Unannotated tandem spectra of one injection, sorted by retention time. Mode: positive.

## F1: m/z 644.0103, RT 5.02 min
**intense, >30%** 644.010
**moderate, 10-30%** 136.082, 140.996, 261.037, 304.180, 317.069, 402.061
**faint, <10%** 132.971, 224.086, 226.021, 369.945, 404.179, 455.309, 603.015

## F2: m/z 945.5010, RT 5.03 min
**intense, >30%** 945.503
**moderate, 10-30%** 213.111, 231.121, 569.336
**faint, <10%** 239.238, 332.008, 361.205, 411.287, 465.211, 570.327, 743.611, 790.351, 806.197, 844.436

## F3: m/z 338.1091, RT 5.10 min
**intense, >30%** 338.109
**moderate, 10-30%** 85.053, 143.083, 169.046, 177.099, 179.022, 221.999, 262.154, 331.214
**faint, <10%** 109.098, 122.059, 140.068, 175.134, 247.137

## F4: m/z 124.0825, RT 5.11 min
**intense, >30%** 124.086
**faint, <10%** 83.061, 84.960

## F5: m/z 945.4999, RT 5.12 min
**intense, >30%** 945.507
**moderate, 10-30%** 590.233
**faint, <10%** 85.028, 85.068, 198.094, 215.140, 451.330, 478.264, 479.123, 588.751, 802.453, 882.369, 942.459, 942.812

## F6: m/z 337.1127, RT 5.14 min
**intense, >30%** 125.000, 126.008, 131.970, 140.998, 163.075, 167.024, 214.911, 215.095, 227.056, 244.102, 252.910, 295.014, 335.239, 335.309

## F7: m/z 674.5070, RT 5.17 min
**intense, >30%** 117.091, 209.098, 292.220, 362.111, 416.790, 426.915, 465.771, 468.713, 493.258, 511.176, 538.522, 635.005, 654.069, 658.500

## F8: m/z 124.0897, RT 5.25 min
**intense, >30%** 124.087
**faint, <10%** 83.054, 84.049, 108.046, 113.960

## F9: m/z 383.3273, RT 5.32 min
**intense, >30%** 133.103, 135.115, 159.117, 163.146, 175.148, 177.166, 187.149, 199.150, 215.177, 243.209, 247.205, 257.194, 342.030, 381.247

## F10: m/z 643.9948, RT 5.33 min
**intense, >30%** 145.045, 168.095, 175.157, 221.110, 243.024, 292.921, 317.050, 333.266, 404.821, 406.412, 565.292, 610.011, 641.066, 641.292

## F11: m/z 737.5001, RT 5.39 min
**intense, >30%** 737.501
**moderate, 10-30%** 184.073, 734.577
**faint, <10%** 118.094, 155.141, 180.096, 228.858, 234.129, 241.789, 355.251, 487.141, 595.528, 676.036, 735.567

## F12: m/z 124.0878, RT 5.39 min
**intense, >30%** 124.086
**faint, <10%** 83.054

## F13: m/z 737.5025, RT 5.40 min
**intense, >30%** 737.503
**moderate, 10-30%** 184.074
**faint, <10%** 186.077, 228.136, 252.103, 435.737, 460.155, 467.374, 516.253, 622.021, 697.769, 734.501, 734.569, 735.577

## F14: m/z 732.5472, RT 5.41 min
**intense, >30%** 175.132, 184.074
**moderate, 10-30%** 101.066, 117.093, 288.914, 575.147, 614.264, 636.424
**faint, <10%** 136.078, 140.999, 396.145, 473.301, 659.009, 730.386

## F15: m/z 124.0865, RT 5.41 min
**intense, >30%** 124.086
**faint, <10%** 113.962

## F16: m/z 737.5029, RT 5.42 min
**intense, >30%** 737.501
**faint, <10%** 184.073, 185.080, 214.887, 245.141, 271.139, 304.258, 656.364, 680.655, 718.426, 733.551, 734.571, 735.479, 735.578

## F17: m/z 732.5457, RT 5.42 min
**intense, >30%** 184.073
**moderate, 10-30%** 732.537
**faint, <10%** 113.071, 117.092, 140.070, 175.134, 233.024, 272.981, 353.172, 366.989, 399.401, 407.329, 540.111, 574.994

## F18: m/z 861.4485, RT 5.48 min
**intense, >30%** 861.449
**moderate, 10-30%** 330.276, 528.427, 767.048, 859.578
**faint, <10%** 301.208, 402.250, 441.275, 517.925, 638.973, 644.016, 716.357, 718.032, 767.682

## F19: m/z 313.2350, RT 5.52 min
**intense, >30%** 149.060, 313.234
**faint, <10%** 93.064, 159.089, 168.042, 181.082, 224.245, 261.125, 262.095, 268.948, 270.942, 275.197, 277.210, 296.254

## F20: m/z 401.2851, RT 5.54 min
**intense, >30%** 401.288
**moderate, 10-30%** 399.315
**faint, <10%** 138.906, 155.947, 163.076, 180.089, 213.065, 227.093, 254.896, 275.242, 343.246, 370.151, 382.039, 387.017

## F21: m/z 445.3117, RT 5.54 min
**intense, >30%** 445.313
**faint, <10%** 102.055, 119.085, 156.033, 158.995, 160.991, 214.135, 295.122, 296.221, 310.832, 332.927, 424.273, 432.299, 438.133

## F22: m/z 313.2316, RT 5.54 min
**intense, >30%** 149.061, 313.234
**moderate, 10-30%** 229.074, 262.082, 277.224, 295.181
**faint, <10%** 86.099, 109.103, 137.062, 140.997, 196.071, 210.044, 253.063, 289.060

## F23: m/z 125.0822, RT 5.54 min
**intense, >30%** 84.047, 84.960, 109.064, 115.962

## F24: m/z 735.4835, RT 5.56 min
**intense, >30%** 184.072, 735.483
**moderate, 10-30%** 185.077, 349.007
**faint, <10%** 87.104, 355.023, 392.746, 433.778, 454.193, 630.842, 687.418, 731.362, 731.609, 732.536

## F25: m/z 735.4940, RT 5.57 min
**intense, >30%** 184.073, 735.490
**moderate, 10-30%** 125.000
**faint, <10%** 151.981, 185.075, 295.198, 329.957, 371.732, 397.028, 403.097, 513.332, 611.019, 631.412, 670.329

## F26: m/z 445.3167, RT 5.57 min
**intense, >30%** 445.317
**moderate, 10-30%** 123.117, 165.089, 301.168
**faint, <10%** 120.102, 134.060, 171.099, 259.006, 265.256, 313.878, 360.248, 423.270, 433.141, 435.266

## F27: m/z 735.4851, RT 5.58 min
**intense, >30%** 184.073
**moderate, 10-30%** 735.479
**faint, <10%** 140.990, 216.977, 219.103, 240.030, 288.852, 372.104, 420.208, 630.243, 670.144, 670.319, 721.475, 731.620

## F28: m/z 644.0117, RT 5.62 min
**intense, >30%** 644.017
**moderate, 10-30%** 164.922, 190.953, 317.066, 353.680, 358.219, 539.270, 557.291, 621.321
**faint, <10%** 222.875, 449.001, 449.978, 520.872, 605.249

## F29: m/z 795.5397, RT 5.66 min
**intense, >30%** 795.545
**moderate, 10-30%** 538.520
**faint, <10%** 142.936, 268.278, 282.113, 308.305, 428.670, 478.998, 488.204, 580.983, 635.313, 648.803, 779.868, 792.577

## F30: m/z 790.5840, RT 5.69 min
**intense, >30%** 117.092, 168.038, 184.075, 790.585
**moderate, 10-30%** 117.075, 299.084, 341.319, 357.665, 389.289, 404.992, 627.004, 650.970, 787.658, 788.604

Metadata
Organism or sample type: Homo sapiens
Instrument: impact
Study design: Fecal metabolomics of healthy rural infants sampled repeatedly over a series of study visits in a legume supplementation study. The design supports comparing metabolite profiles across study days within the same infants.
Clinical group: healthy
Method: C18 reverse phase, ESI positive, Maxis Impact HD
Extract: ethanol-water (9:1)
Material: feces
Time: day 2
Data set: Malawi Legume Study
